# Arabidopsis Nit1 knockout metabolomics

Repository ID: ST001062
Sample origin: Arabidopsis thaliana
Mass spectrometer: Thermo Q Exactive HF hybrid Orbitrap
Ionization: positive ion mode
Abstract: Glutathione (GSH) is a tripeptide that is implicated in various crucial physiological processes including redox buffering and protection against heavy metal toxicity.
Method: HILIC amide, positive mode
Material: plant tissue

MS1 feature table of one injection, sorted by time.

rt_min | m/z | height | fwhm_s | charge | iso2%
4.29 | 299.0897 | 9.5e5 | 4 | 1 | -
4.29 | 316.0668 | 8.6e5 | 10 | - | -
4.30 | 144.9824 | 5.9e6 | 6 | 1 | -
4.30 | 88.0758 | 3.5e6 | 12 | - | -
4.30 | 103.0544 | 1.7e6 | 5 | - | -
4.30 | 164.0789 | 1.1e6 | 9 | - | -
4.30 | 243.1230 | 1.0e6 | 4 | 1 | -
4.30 | 191.1028 | 8.8e5 | 6 | - | -
4.30 | 116.0708 | 9.4e5 | 39 | - | -
4.31 | 503.3221 | 1.4e6 | 8 | 1 | -
4.32 | 131.0493 | 5.3e6 | 4 | 1 | -
4.32 | 361.1693 | 3.8e6 | 9 | 1 | -
4.32 | 103.0544 | 1.8e6 | 5 | 1 | -
4.34 | 780.5542 | 9.4e5 | 5 | 1 | -
4.35 | 144.9823 | 5.5e6 | 5 | - | -
4.35 | 127.0391 | 3.7e6 | 2 | - | -
4.35 | 379.0964 | 2.0e6 | 7 | 1 | -
4.35 | 559.2887 | 1.5e6 | 13 | - | -
4.35 | 758.5698 | 9.2e5 | 5 | 1 | 17
4.36 | 161.0599 | 4.7e6 | 6 | 1 | -
4.36 | 404.2284 | 3.9e6 | 8 | 1 | -
4.36 | 211.0968 | 3.3e6 | 8 | 1 | -
4.36 | 566.1876 | 2.6e6 | 8 | 1 | 5
4.36 | 180.0869 | 2.0e6 | 8 | - | -
4.36 | 133.0649 | 1.6e6 | 8 | - | -
4.37 | 268.1395 | 7.0e6 | 7 | 1 | -
4.37 | 318.1552 | 1.8e6 | 7 | 1 | -
4.38 | 395.1318 | 6.3e6 | 8 | 1 | 3
4.38 | 327.0481 | 4.3e6 | 7 | 1 | 6
4.38 | 289.0689 | 4.2e6 | 7 | 1 | -
4.38 | 127.0391 | 3.7e6 | 4 | 1 | -
4.38 | 425.1577 | 3.0e6 | 5 | 1 | 6
4.38 | 291.1740 | 3.0e6 | 7 | 1 | -
4.38 | 311.0741 | 2.8e6 | 7 | 1 | -
4.38 | 409.1840 | 1.8e6 | 4 | 1 | -
4.38 | 290.0955 | 1.6e6 | 8 | - | -
4.38 | 92.0370 | 1.5e6 | 2 | - | -
4.38 | 89.0598 | 1.2e6 | 7 | - | -
4.38 | 783.2480 | 1.2e6 | 4 | 1 | 16
4.38 | 321.1449 | 1.2e6 | 6 | 1 | -
